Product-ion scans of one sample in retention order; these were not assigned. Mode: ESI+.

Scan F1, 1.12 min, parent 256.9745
|ProductMz|Relative intensity|
|-----|-----|
|178.9469|100|
|196.9554|32|
|134.9580|23|
|179.9435|14|
|180.9430|13|
|195.9510|12|
|156.1073|11|
|97.1081|10|
|123.1134|10|
|180.1435|10|
|133.9496|9|
|209.1532|9|
|137.1376|9|
|206.0572|9|
|131.0850|9|
|180.1782|8|
|198.9873|8|
|149.9495|8|
|188.1292|8|
|220.2185|8|
|240.0656|8|
|135.9519|7|
|215.0031|7|
|240.2012|7|
|255.2655|7|
|131.1078|7|
|140.1149|7|
|219.2040|7|

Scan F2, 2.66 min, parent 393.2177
|ProductMz|Relative intensity|
|-----|-----|
|149.0229|100|
|351.0534|47|
|286.9927|37|
|308.1663|37|
|286.0194|36|
|363.8996|34|
|140.0909|33|
|323.0248|33|
|327.0387|33|
|333.1624|32|
|369.0760|32|
|266.9105|31|
|296.0868|31|
|150.0247|30|
|236.9416|30|
|237.9257|30|
|313.1284|30|
|199.0690|30|
|311.1724|30|
|314.0233|30|
|167.0566|29|
|200.0331|29|
|211.0889|29|
|312.9981|29|
|332.9409|29|
|319.2596|28|
|173.0578|28|
|215.0153|28|

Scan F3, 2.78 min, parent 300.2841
|ProductMz|Relative intensity|
|-----|-----|
|240.9885|100|
|225.1481|84|
|223.0928|79|
|140.1444|76|
|162.9749|75|
|242.9851|75|
|257.2467|75|
|222.0154|72|
|298.1725|54|
|145.0658|52|
|235.1080|52|
|291.1608|49|
|227.0809|47|
|208.1826|46|
|281.1181|46|
|239.2433|45|
|273.0998|45|
|167.0723|44|
|234.1601|44|
|235.2086|44|
|268.1248|44|
|280.2481|44|
|115.9639|43|
|194.9558|43|
|250.1402|43|
|263.2294|41|
|180.9860|40|
|148.9934|39|

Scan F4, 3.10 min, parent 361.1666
|ProductMz|Relative intensity|
|-----|-----|
|361.1613|100|
|359.2176|36|
|238.0959|14|
|139.0808|13|
|198.0928|13|
|223.1175|13|
|285.0627|13|
|322.1225|12|
|306.1559|12|
|226.9538|12|
|219.0987|12|
|235.1729|12|
|203.1108|11|
|269.0605|11|
|318.9237|11|
|201.1755|11|
|345.1686|11|
|176.1532|11|
|281.1405|11|
|346.0555|11|
|191.1058|11|
|229.1191|11|
|327.1631|11|
|291.1032|10|
|283.0842|10|
|181.1215|10|
|255.1315|10|
|280.9024|10|

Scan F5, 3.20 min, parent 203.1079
|ProductMz|Relative intensity|
|-----|-----|
|203.1057|100|
|150.0573|5|
|162.9740|5|
|147.0768|5|
|182.9354|4|
|162.1085|4|
|119.0052|4|
|143.9973|4|
|155.0582|4|
|115.0066|4|
|167.0809|4|
|121.1046|3|
|161.0665|3|
|163.1132|3|
|177.9775|3|
|183.9838|3|
|187.1250|3|
|115.9773|3|

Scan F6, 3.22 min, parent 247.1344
|ProductMz|Relative intensity|
|-----|-----|
|204.1073|100|
|203.1058|59|
|189.1281|22|
|205.1140|22|
|161.0968|19|
|163.1147|19|
|111.0469|18|
|64.9865|17|
|121.0805|15|
|203.0426|15|
|245.1186|15|
|195.0762|14|
|199.0563|14|
|199.1097|14|
|139.0059|13|
|162.9811|13|
|161.1271|13|
|166.9677|12|
|97.0999|12|
|180.9682|12|
|199.1434|12|
|145.1012|11|
|237.0963|11|
|191.1528|11|
|211.1424|11|
|184.9783|11|
|183.0700|10|
|189.0870|10|

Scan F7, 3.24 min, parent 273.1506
|ProductMz|Relative intensity|
|-----|-----|
|271.1875|100|
|248.1299|17|
|257.1921|15|
|203.1031|15|
|217.0803|14|
|257.0836|13|
|181.0753|13|
|225.1123|12|
|140.1130|11|
|238.1606|11|
|253.1367|11|
|122.1029|11|
|213.1623|11|
|228.0845|11|
|151.1121|10|
|189.0979|10|
|218.9940|10|
|227.1150|10|
|264.1402|10|
|163.1081|10|
|167.0526|10|
|244.2666|10|
|206.0647|10|
|271.0757|10|
|218.9528|9|
|223.0286|9|
|251.1116|9|
|255.1373|9|

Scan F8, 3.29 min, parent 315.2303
|ProductMz|Relative intensity|
|-----|-----|
|315.2264|100|
|313.2092|26|
|273.1432|18|
|295.0703|10|
|277.0566|10|
|207.0456|8|
|237.1301|8|
|203.1533|8|
|226.1853|8|
|121.0696|7|
|149.0816|7|
|221.1163|7|
|203.0710|7|
|139.0764|7|
|207.0971|7|
|218.2175|7|
|235.1262|7|
|251.0991|7|
|214.9147|7|
|255.0969|6|
|271.1483|6|
|146.0388|6|
|161.1322|6|
|219.0943|6|
|225.1165|6|
|143.0011|6|
|235.0665|6|
|299.1644|6|

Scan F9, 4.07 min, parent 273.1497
|ProductMz|Relative intensity|
|-----|-----|
|273.1469|100|
|271.0756|10|
|211.9187|7|
|158.9579|7|
|187.2182|7|
|109.1038|7|
|120.0912|6|
|248.1293|6|
|197.0739|6|
|175.0756|6|
|271.1169|6|
|187.0086|6|
|198.9307|6|
|97.9884|6|
|203.0688|6|
|215.0700|6|
|239.0343|6|
|99.9918|6|
|67.9026|5|
|142.1225|5|
|225.1590|5|
|245.1888|5|
|271.1516|5|
|124.9894|5|
|213.1660|5|
|151.1102|5|
|231.9205|5|
|171.1124|5|

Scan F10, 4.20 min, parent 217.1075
|ProductMz|Relative intensity|
|-----|-----|
|217.1045|100|
|198.1233|12|
|97.9983|9|
|171.9619|9|
|194.1304|9|
|196.9532|9|
|174.9808|9|
|70.9597|9|
|200.1899|9|
|131.0925|8|
|103.0489|8|
|188.9126|8|
|134.9523|7|
|117.0688|7|
|147.0074|7|
|199.1637|7|
|215.1261|7|
|196.0897|7|
|201.1722|7|
|178.9457|7|

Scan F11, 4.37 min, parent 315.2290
|ProductMz|Relative intensity|
|-----|-----|
|315.2281|100|
|313.2043|15|
|284.0539|13|
|295.0705|12|
|237.1187|9|
|125.1318|9|
|136.9730|8|
|171.1151|8|
|259.1720|8|
|119.0252|8|
|229.0811|8|
|151.0882|8|
|140.9698|8|
|270.0855|8|
|150.9684|7|
|125.0962|7|
|155.0712|7|
|207.0291|7|
|232.8973|7|
|194.1360|7|
|203.9488|7|
|234.9636|7|
|248.9386|7|
|269.0565|7|
|272.2053|7|
|293.0847|7|
|297.2448|7|
|108.9646|7|

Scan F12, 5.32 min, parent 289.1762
|ProductMz|Relative intensity|
|-----|-----|
|289.1771|100|
|287.3162|16|
|273.2167|12|
|173.0198|9|
|266.9861|9|
|237.1155|9|
|220.9364|8|
|238.1706|8|
|245.9558|8|
|162.9736|7|
|211.0937|7|
|133.1020|7|
|194.0580|7|
|233.0217|7|
|128.1133|7|
|232.0023|7|
|253.2209|7|
|116.1035|7|
|166.1308|7|
|160.1325|6|
|199.1129|6|
|169.0284|6|
|146.1156|6|
|238.9542|6|
|140.1059|6|
|227.1246|6|
|286.3456|6|
|209.0808|5|

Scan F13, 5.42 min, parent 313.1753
|ProductMz|Relative intensity|
|-----|-----|
|313.1795|100|
|311.1653|13|
|219.1747|13|
|215.1082|10|
|300.2996|10|
|265.1128|9|
|294.9141|9|
|183.1353|9|
|143.0322|8|
|267.1967|8|
|245.0055|8|
|248.0890|8|
|307.8980|8|
|167.1096|8|
|232.9644|8|
|236.9076|8|
|299.2351|7|
|105.0699|7|
|265.1847|7|
|181.1590|7|
|237.1987|7|
|159.1158|7|
|229.1235|7|
|233.1550|7|
|251.1979|7|
|295.1772|7|
|311.2588|6|
|269.0897|6|

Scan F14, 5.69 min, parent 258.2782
|ProductMz|Relative intensity|
|-----|-----|
|258.2799|100|
|256.2998|17|
|208.9226|5|
|111.1200|4|
|150.1329|4|
|224.1032|4|
|201.0774|4|
|173.1507|4|
|155.0607|3|
|174.9936|3|
|175.0330|3|
|189.0846|3|
|180.1316|3|
|233.9398|3|
|201.8936|3|
|239.1389|3|
|165.0222|3|
|178.9160|3|
|181.9789|3|
|213.1658|3|
|224.9619|3|
|256.1507|3|

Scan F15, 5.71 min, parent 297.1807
|ProductMz|Relative intensity|
|-----|-----|
|297.1820|100|
|258.2768|16|
|257.2488|15|
|295.1700|11|
|162.1010|11|
|269.0795|9|
|173.1534|8|
|222.0172|8|
|220.9497|8|
|214.9199|8|
|217.1514|8|
|158.1883|7|
|184.1434|7|
|190.9992|7|
|205.1636|7|
|146.9803|7|
|168.0314|7|
|170.9273|7|
|226.9509|7|
|247.1306|7|
|158.9652|6|
|256.1635|6|
|278.1264|6|
|219.0536|6|
|255.2790|6|
|256.1126|6|
|279.2258|6|
|231.8993|5|

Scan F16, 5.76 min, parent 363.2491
|ProductMz|Relative intensity|
|-----|-----|
|363.2503|100|
|297.1758|9|
|309.1304|9|
|361.2306|8|
|319.3835|6|
|361.3685|6|
|130.8913|6|
|149.0254|6|
|263.0521|5|
|299.1960|5|
|317.2040|5|
|294.0218|5|
|176.0265|5|
|191.1032|5|
|325.2130|5|
|226.9443|5|
|167.0652|5|
|219.1002|5|
|311.1592|5|
|319.2196|5|
|213.0694|4|
|305.2491|4|
|323.1352|4|
|349.0616|4|
|214.9147|4|
|165.0857|4|
|197.1213|4|
|208.9710|4|

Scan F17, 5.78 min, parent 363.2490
|ProductMz|Relative intensity|
|-----|-----|
|363.2519|100|
|226.9536|11|
|361.2408|6|
|263.1265|5|
|165.1319|4|
|233.9425|4|
|321.1391|4|
|292.9312|4|
|143.0721|4|
|150.0327|4|
|179.1074|4|
|285.1862|4|
|345.2434|4|
|361.1098|4|
|250.9671|4|
|275.1607|3|
|297.9482|3|
|319.8639|3|
|158.9597|3|
|297.1753|3|
|361.1606|3|
|317.0235|3|
|285.1512|3|
|328.2305|3|
|68.0067|3|
|317.2155|3|
|343.8843|3|
|277.8672|3|

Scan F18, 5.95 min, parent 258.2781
|ProductMz|Relative intensity|
|-----|-----|
|258.2806|100|
|256.3007|48|
|240.2739|4|
|195.1245|4|
|227.1465|4|
|161.0924|4|
|187.1096|4|
|118.0977|4|
|250.8644|4|
|111.1162|4|
|97.0979|3|
|142.1604|3|
|165.1634|3|
|180.9852|3|
|231.1190|3|
|214.9072|3|
|245.1367|3|
|256.2568|3|
|165.0509|3|
|162.9716|3|
|252.9487|3|
|164.1626|3|

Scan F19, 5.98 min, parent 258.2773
|ProductMz|Relative intensity|
|-----|-----|
|258.2791|100|
|256.3008|56|
|189.0909|6|
|179.1776|5|
|236.9449|5|
|120.0910|5|
|202.1914|5|
|165.1814|5|
|139.1049|5|
|141.0146|5|
|241.2800|5|
|169.1274|5|
|189.1812|4|
|217.1064|4|
|240.2667|4|
|123.1211|4|
|111.0764|4|
|221.1917|4|
|256.2663|4|
|104.9947|4|
|115.9411|4|
|159.1388|4|
|170.1329|4|

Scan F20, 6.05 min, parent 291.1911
|ProductMz|Relative intensity|
|-----|-----|
|291.1931|100|
|160.1349|27|
|149.0231|16|
|273.2140|9|
|289.1240|9|
|289.1779|8|
|253.1566|8|
|289.1430|8|
|125.0605|7|
|229.9997|7|
|236.9664|7|
|275.1987|7|
|116.0590|6|
|145.9359|6|
|220.9343|6|
|159.0886|6|
|208.0817|6|
|229.1600|6|
|190.9835|6|
|123.0792|5|
|161.1361|5|
|229.1090|5|
|142.1321|5|
|213.9721|5|
|116.9610|5|
|167.0354|5|
|187.0662|5|
|140.1063|5|

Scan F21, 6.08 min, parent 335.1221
|ProductMz|Relative intensity|
|-----|-----|
|335.1261|100|
|333.1994|18|
|333.1645|7|
|256.9265|6|
|136.8963|5|
|181.1033|5|
|245.1902|5|
|277.0472|5|
|261.1922|5|
|142.0990|5|
|333.1173|5|
|109.0975|5|
|202.1407|4|
|306.1664|4|
|317.2135|4|
|133.1004|4|
|235.0897|4|
|304.1921|4|
|135.0796|4|
|258.2710|4|
|93.0609|4|
|262.7476|4|
|135.0010|4|
|249.0247|4|
|265.9738|4|
|280.1090|4|

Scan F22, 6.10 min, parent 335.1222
|ProductMz|Relative intensity|
|-----|-----|
|335.1261|100|
|333.2043|20|
|333.2845|5|
|158.9659|4|
|270.1166|4|
|174.1139|4|
|263.2059|4|
|257.1659|4|
|292.9402|4|
|300.0663|4|
|202.8968|4|
|306.2570|4|
|150.1118|4|
|157.1099|3|
|216.9954|3|
|303.9112|3|
|201.8609|3|
|232.9289|3|
|277.0374|3|
|313.1761|3|
|251.0383|3|
|310.9582|3|
|333.3390|3|
|282.1441|3|
|333.1510|3|
|291.1953|2|

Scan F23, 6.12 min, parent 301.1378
|ProductMz|Relative intensity|
|-----|-----|
|301.1414|100|
|258.2776|9|
|259.2789|7|
|163.9797|6|
|133.0869|5|
|283.1758|5|
|189.0176|4|
|155.1436|4|
|245.0826|4|
|299.1776|4|
|158.9686|4|
|239.0760|4|
|261.0416|4|
|282.2716|4|
|261.0759|4|
|108.9979|4|
|109.1018|4|
|175.1423|4|
|255.1728|4|
|182.1064|3|
|192.0303|3|
|258.3034|3|
|263.2354|3|
|148.1270|3|
|261.8941|3|
|282.0520|3|
|271.0826|3|
|147.1165|3|

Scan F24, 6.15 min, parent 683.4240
|ProductMz|Relative intensity|
|-----|-----|
|683.4342|100|
|165.1258|3|
|407.1492|3|
|417.3130|3|
|552.8448|3|
|662.4711|3|
|191.1520|3|
|292.1888|3|
|572.3920|3|
|641.7970|3|
|402.2345|2|
|476.8910|2|
|355.0609|2|
|579.9858|2|
|226.9514|2|
|539.2178|2|
|119.0494|2|
|234.9380|2|
|253.1492|2|
|609.7803|2|
|681.4666|2|
|212.0998|2|
|409.3080|2|
|616.9303|2|
|177.2076|2|
|217.1542|2|
|291.1936|2|
|335.1239|2|

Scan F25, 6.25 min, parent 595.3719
|ProductMz|Relative intensity|
|-----|-----|
|595.3807|100|
|183.0962|2|
|315.1937|2|
|593.4225|2|
|509.2673|2|
|293.0535|2|
|419.2028|2|
|400.8867|2|
|528.8909|2|
|153.0913|2|
|201.1695|2|
|331.1662|2|
|140.0859|2|
|174.0515|2|
|301.1385|2|
|158.9664|2|
|495.8112|2|
|173.1523|2|
|514.1602|2|
|592.4307|2|
|241.2193|2|
|382.0937|2|
|570.8369|2|
|593.3336|2|
|171.0693|2|
|189.1246|2|
|430.9127|2|
|482.9719|2|

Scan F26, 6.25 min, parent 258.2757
|ProductMz|Relative intensity|
|-----|-----|
|258.2784|100|
|95.0836|11|
|218.9083|11|
|224.1648|9|
|133.1032|9|
|187.1705|9|
|256.3061|9|
|204.2090|8|
|256.2598|8|
|236.8848|8|

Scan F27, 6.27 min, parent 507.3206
|ProductMz|Relative intensity|
|-----|-----|
|507.3275|100|
|421.2221|10|
|389.8134|6|
|204.1577|6|
|216.0152|6|
|396.9166|6|
|371.1738|5|
|109.1020|5|
|275.1273|5|
|377.3981|5|
|434.2438|5|
|293.2135|5|
|439.1440|5|
|226.9498|5|
|233.1573|5|
|251.1620|5|
|287.1433|5|
|294.1990|5|
|505.1336|5|
|171.0614|5|
|207.8903|5|
|372.0598|5|
|155.0670|4|
|419.1564|4|
|142.0591|4|
|185.0803|4|
|237.1083|4|
|262.9194|4|

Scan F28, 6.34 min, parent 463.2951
|ProductMz|Relative intensity|
|-----|-----|
|461.2444|100|
|133.0413|95|
|370.2010|87|
|124.9677|84|
|301.1541|81|
|323.9141|79|
|377.1945|78|
|393.9692|78|
|250.1856|76|
|397.9045|76|
|461.6682|76|
|297.1587|73|
|158.9664|71|
|329.2443|71|
|215.0981|70|
|273.0029|70|
|217.0518|68|
|243.9465|68|
|366.1618|68|
|185.9883|67|
|127.1480|64|
|198.9548|64|
|461.1929|64|
|161.0958|62|
|220.1023|62|
|343.2206|62|
|401.2255|62|
|212.8309|60|

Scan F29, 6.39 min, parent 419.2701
|ProductMz|Relative intensity|
|-----|-----|
|417.2302|100|
|417.1590|99|
|288.9242|90|
|115.0714|70|
|333.1617|66|
|127.1487|61|
|216.9229|59|
|193.0828|58|
|272.1685|57|
|301.1416|54|
|323.3357|54|
|145.1014|53|
|214.9202|53|
|227.0726|53|
|329.6958|53|
|317.1404|52|
|119.0474|51|
|280.2301|51|
|283.9595|51|
|350.8969|51|
|381.2542|51|
|260.1845|49|
|334.0890|49|
|379.0856|49|
|401.2368|49|
|402.2305|49|
|167.0672|48|
|193.1048|48|

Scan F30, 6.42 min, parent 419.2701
|ProductMz|Relative intensity|
|-----|-----|
|149.0223|100|
|227.0604|72|
|141.0911|65|
|401.6922|65|
|347.2653|63|
|275.1739|59|
|375.8657|59|
|357.1793|52|
|293.1304|51|
|417.2714|49|
|166.0889|48|
|297.0971|48|
|353.1109|48|
|146.9987|47|
|315.0782|47|
|171.1007|46|
|271.0145|46|
|394.8902|46|
|193.0792|45|
|217.1048|45|
|333.1733|43|
|377.2093|43|
|336.9538|42|
|340.2085|42|
|144.0871|41|
|339.1817|41|
|338.2736|40|
|344.1061|40|

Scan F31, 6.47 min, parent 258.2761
|ProductMz|Relative intensity|
|-----|-----|
|258.2796|100|
|220.9413|9|
|256.2950|9|
|131.0270|8|
|256.2684|7|
|223.9593|7|
|164.1558|7|
|190.0725|7|
|140.9232|7|
|173.1313|7|
|172.0257|6|
|209.1258|6|
|199.1484|6|
|101.0252|6|
|125.1011|6|
|219.9399|6|
|189.0863|5|
|159.1395|5|
|214.9755|5|
|211.2084|5|
|232.9904|5|
|227.0877|5|
|256.1137|5|

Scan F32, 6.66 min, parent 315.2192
|ProductMz|Relative intensity|
|-----|-----|
|313.2097|100|
|214.9241|84|
|313.1703|69|
|204.9442|53|
|159.1203|49|
|224.9650|48|
|293.8969|48|
|127.1463|46|
|229.0902|45|
|253.9649|45|
|257.1935|43|
|175.0144|42|
|215.8497|42|
|254.2409|42|
|272.0976|41|
|172.9778|40|
|270.1809|40|
|193.1002|39|
|231.1638|39|
|123.1135|38|
|229.1293|38|
|236.8891|38|
|251.1507|38|
|269.1550|38|
|181.1423|37|
|167.0371|36|
|238.1371|36|
|221.1998|35|

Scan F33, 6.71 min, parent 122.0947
|ProductMz|Relative intensity|
|-----|-----|
|122.0978|100|
|104.0084|12|
|107.0728|12|
|106.0608|8|
|84.8940|8|
|105.0713|6|
|102.0524|6|

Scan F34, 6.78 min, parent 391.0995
|ProductMz|Relative intensity|
|-----|-----|
|149.0222|100|
|389.2589|58|
|349.1861|51|
|309.1738|50|
|321.0656|48|
|341.1168|45|
|215.7882|43|
|284.1317|43|
|320.3315|43|
|180.9896|41|
|235.0521|40|
|291.1437|40|
|388.2587|40|
|345.1784|38|
|263.1078|37|
|320.0182|36|
|279.1550|35|
|351.0550|35|
|167.0370|34|
|168.0362|34|
|351.2265|33|
|311.2554|32|
|222.9461|31|
|370.2026|31|
|255.1394|31|
|371.1296|31|
|191.1115|30|
|173.0981|29|

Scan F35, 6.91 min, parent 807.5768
|ProductMz|Relative intensity|
|-----|-----|
|523.3176|100|
|226.9508|78|
|517.3577|72|
|634.9088|70|
|424.9182|67|
|135.0032|66|
|221.9404|56|
|535.3102|56|
|288.9178|55|
|376.1876|55|
|602.8661|54|
|749.3176|54|
|526.3356|52|
|267.2684|51|
|414.2849|51|
|147.0814|49|
|202.0125|49|
|351.2604|49|
|448.9595|49|
|741.5038|49|
|258.1742|48|
|719.2747|48|
|805.5607|48|
|185.0435|46|
|247.2029|46|
|355.9485|46|
|356.8951|46|
|735.9930|46|

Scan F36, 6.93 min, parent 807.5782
|ProductMz|Relative intensity|
|-----|-----|
|523.3231|100|
|524.3281|78|
|525.3423|64|
|265.9625|45|
|331.2493|36|
|307.9614|35|
|341.3047|34|
|774.3356|30|
|702.3268|30|
|237.1099|29|
|140.0726|27|
|226.9444|26|
|521.3074|26|
|275.1686|25|
|205.0698|24|
|339.2677|24|
|247.0717|24|
|413.2546|24|
|437.1413|24|
|501.3409|24|
|642.7190|24|
|723.3309|24|
|388.1403|23|
|792.3481|23|
|185.1275|23|
|266.2709|23|
|298.0459|23|
|429.2565|23|

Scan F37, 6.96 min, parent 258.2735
|ProductMz|Relative intensity|
|-----|-----|
|207.1206|100|
|256.2723|84|
|157.1013|77|
|187.1471|77|
|236.0845|76|
|202.9638|74|
|97.1068|73|
|239.2377|69|
|249.0992|65|
|107.0836|61|
|199.0990|61|
|256.3169|61|
|179.9634|56|
|219.0951|56|
|239.1531|52|

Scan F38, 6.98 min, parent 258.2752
|ProductMz|Relative intensity|
|-----|-----|
|256.3026|100|
|256.2612|80|
|169.0744|70|
|216.1095|57|
|215.2007|54|
|91.0531|51|
|146.0572|51|
|197.0458|51|
|159.1174|49|
|193.0831|48|
|201.0910|48|
|240.2660|47|

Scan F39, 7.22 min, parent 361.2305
|ProductMz|Relative intensity|
|-----|-----|
|361.2356|100|
|286.3067|7|
|93.0724|4|
|339.8951|4|
|122.0308|4|
|293.8978|4|
|191.1927|4|
|226.9506|4|
|164.1450|4|
|335.9705|4|
|231.1044|4|
|305.1437|4|
|343.1935|4|
|133.0660|4|
|224.9721|4|
|273.0742|4|
|273.1893|4|
|345.2311|3|
|321.1486|3|
|359.1714|3|
|158.9608|3|
|177.0721|3|
|258.9685|3|
|285.1902|3|
|351.7758|3|
|281.1806|3|
|300.1248|3|
|189.1212|3|

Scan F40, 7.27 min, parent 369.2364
|ProductMz|Relative intensity|
|-----|-----|
|369.2398|100|
|350.2697|10|
|367.2111|9|
|350.2411|7|
|185.0986|7|
|219.0871|6|
|309.2132|6|
|167.9781|6|
|293.2023|6|
|341.2095|6|
|179.9484|6|
|202.0898|6|
|340.2216|6|
|301.8922|6|
|321.1271|6|
|327.2051|6|
|324.3225|5|
|353.2588|5|
|277.1862|5|
|311.1989|5|
|279.2272|5|
|289.1012|5|
|289.1722|5|
|291.2262|5|
|168.1019|5|
|307.8781|5|
|331.0614|5|
|131.0881|5|

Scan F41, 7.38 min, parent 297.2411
|ProductMz|Relative intensity|
|-----|-----|
|251.2018|100|
|252.2032|16|
|297.2416|15|
|109.0996|12|
|233.1927|11|
|205.1928|11|
|181.1262|8|
|249.1832|8|
|141.0937|8|
|123.1148|7|
|257.9783|6|
|232.1778|5|
|123.0829|5|
|103.0279|5|
|173.1296|5|
|214.1602|5|
|112.0867|5|
|137.1314|5|
|167.1400|5|
|139.1136|5|
|159.1304|5|
|230.7430|5|
|135.1153|5|
|158.1005|5|
|153.1266|5|
|209.1595|5|
|143.1293|4|
|181.1637|4|

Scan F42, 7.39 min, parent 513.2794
|ProductMz|Relative intensity|
|-----|-----|
|513.2841|100|
|439.2106|55|
|480.2850|29|
|231.0665|13|
|219.0691|12|
|440.2128|12|
|481.2855|11|
|383.1518|11|
|423.2199|11|
|460.2276|10|
|188.1060|9|
|384.1570|9|
|173.0839|9|
|450.2937|9|
|175.0784|8|
|406.2189|8|
|257.1128|8|
|250.0915|8|
|494.8049|8|
|140.9192|7|
|282.1820|7|
|319.2247|7|
|373.9118|7|
|377.0810|7|
|469.2608|7|
|232.0776|7|
|251.9198|7|
|440.4473|7|

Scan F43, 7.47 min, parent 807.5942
|ProductMz|Relative intensity|
|-----|-----|
|807.5928|100|
|525.3376|22|
|523.3268|20|
|267.2662|8|
|524.3233|8|
|339.2910|6|
|249.1161|6|
|139.1129|6|
|294.9084|5|
|419.2115|5|
|243.9458|5|
|194.9504|5|
|291.0940|5|
|200.9662|5|
|461.8151|5|
|482.4401|5|
|527.3513|5|
|156.9809|4|
|266.2621|4|
|482.3877|4|
|754.8275|4|
|259.1097|4|
|333.1825|4|
|360.2296|4|
|95.0939|4|
|303.2940|4|
|485.3595|4|
|681.5244|4|

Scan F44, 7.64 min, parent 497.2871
|ProductMz|Relative intensity|
|-----|-----|
|497.2874|100|
|441.2246|16|
|275.1274|15|
|440.2135|15|
|366.1441|15|
|495.5678|13|
|494.5662|13|
|367.1470|11|
|385.1600|8|
|442.2260|8|
|233.0769|7|
|226.9514|7|
|310.0843|6|
|386.1682|6|
|276.1324|5|
|219.0592|5|
|232.0719|4|
|175.0713|4|
|349.1449|3|
|277.1626|3|
|336.2649|3|
|412.2692|3|
|443.2299|3|
|441.2706|3|
|261.0631|3|
|217.0568|3|
|267.1680|3|
|351.1554|3|

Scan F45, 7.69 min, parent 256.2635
|ProductMz|Relative intensity|
|-----|-----|
|256.2648|100|
|213.9218|4|
|158.1578|3|
|214.0106|3|
|193.9072|3|
|134.0924|3|
|171.1161|3|
|187.1514|3|
|116.1071|3|
|111.1151|3|
|131.1025|3|
|182.1658|3|
|203.1893|3|
|164.1584|2|
|197.1289|2|
|102.0904|2|

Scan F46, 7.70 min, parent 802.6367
|ProductMz|Relative intensity|
|-----|-----|
|523.3254|100|
|341.3071|96|
|606.5577|60|
|342.3048|58|
|525.3455|53|
|635.7935|53|
|273.2223|46|
|447.9012|43|
|177.1362|42|
|799.4817|42|
|398.9071|41|
|491.1936|41|
|667.1659|41|
|247.2479|40|
|526.3464|40|
|800.5373|40|
|127.0339|37|
|524.3217|37|
|552.1353|37|
|624.5703|36|
|666.8474|36|
|369.3039|35|
|158.9715|35|
|339.2915|35|
|481.2957|35|
|533.8271|35|
|786.9160|35|
|739.7774|34|

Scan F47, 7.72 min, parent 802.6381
|ProductMz|Relative intensity|
|-----|-----|
|523.3224|100|
|341.3048|70|
|605.5392|68|
|342.3077|41|
|525.3341|40|
|401.2274|28|
|551.3643|28|
|676.1435|28|
|799.4849|27|
|268.2690|27|
|340.2967|26|
|732.4468|26|
|184.0738|25|
|501.3492|25|
|711.1296|25|
|187.1460|24|
|339.2876|24|
|226.9525|24|
|512.2189|23|
|161.1060|23|
|242.9276|23|
|285.1567|23|
|407.8182|23|
|538.0326|23|
|606.5483|23|
|265.2562|22|
|758.2315|22|
|634.8257|22|

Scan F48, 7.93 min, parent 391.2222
|ProductMz|Relative intensity|
|-----|-----|
|391.2242|100|
|389.2585|13|
|389.1743|13|
|359.2231|9|
|149.0258|9|
|273.1935|7|
|275.2528|7|
|313.1810|6|
|128.0612|6|
|161.0509|6|
|195.1205|6|
|128.9566|6|
|151.1116|6|
|97.0659|5|
|350.8964|5|
|284.2041|5|
|175.0727|5|
|121.1018|5|
|265.1569|5|
|388.2501|5|
|348.2551|5|
|167.0368|5|
|234.1126|5|
|350.0657|5|
|376.2852|5|
|255.0557|5|
|309.2141|5|
|259.1367|5|

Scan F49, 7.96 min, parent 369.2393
|ProductMz|Relative intensity|
|-----|-----|
|369.2419|100|
|117.0936|8|
|313.1798|8|
|147.1633|7|
|202.1278|6|
|357.2611|6|
|347.1236|6|
|349.2696|6|
|321.2386|6|
|257.1190|5|
|302.1837|5|
|314.1883|5|
|321.2136|5|
|334.2376|5|
|301.1677|5|
|175.1142|5|
|255.1288|5|
|295.2648|5|
|367.2166|5|

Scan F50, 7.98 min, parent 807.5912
|ProductMz|Relative intensity|
|-----|-----|
|807.5961|100|
|525.3362|11|
|523.3275|10|
|524.3216|4|
|526.3445|4|
|362.9262|3|
|339.2891|3|
|340.2863|3|
|341.3062|2|
|98.0366|2|
|313.2754|2|
|726.7679|2|
|657.7910|2|
|778.2574|2|
|203.0537|2|
|328.9225|2|
|406.9719|2|
|606.5544|2|
|669.8583|2|
|267.1758|2|
|804.4825|2|
|288.9330|2|
|527.3503|2|
|262.9260|2|
|485.3257|2|
|523.4033|2|
|682.7371|2|
|805.6650|2|

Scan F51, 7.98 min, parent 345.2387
|ProductMz|Relative intensity|
|-----|-----|
|345.2407|100|
|327.2071|10|
|203.1218|9|
|149.0981|8|
|180.1497|8|
|118.0774|8|
|143.0898|7|
|134.1043|7|
|159.1376|7|
|343.2863|7|
|329.2473|6|
|129.0696|6|
|117.0721|6|
|317.2036|6|
|233.1576|6|
|342.3064|6|
|287.1635|6|
|241.1268|5|
|203.1445|5|
|343.2347|5|

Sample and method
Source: Cyanobacteria
Instrument: maXis
Preparation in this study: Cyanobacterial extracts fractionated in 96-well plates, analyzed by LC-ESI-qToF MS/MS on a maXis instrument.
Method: LC-ESI-qToF MS/MS, maXis
Project: Cyanobacteria
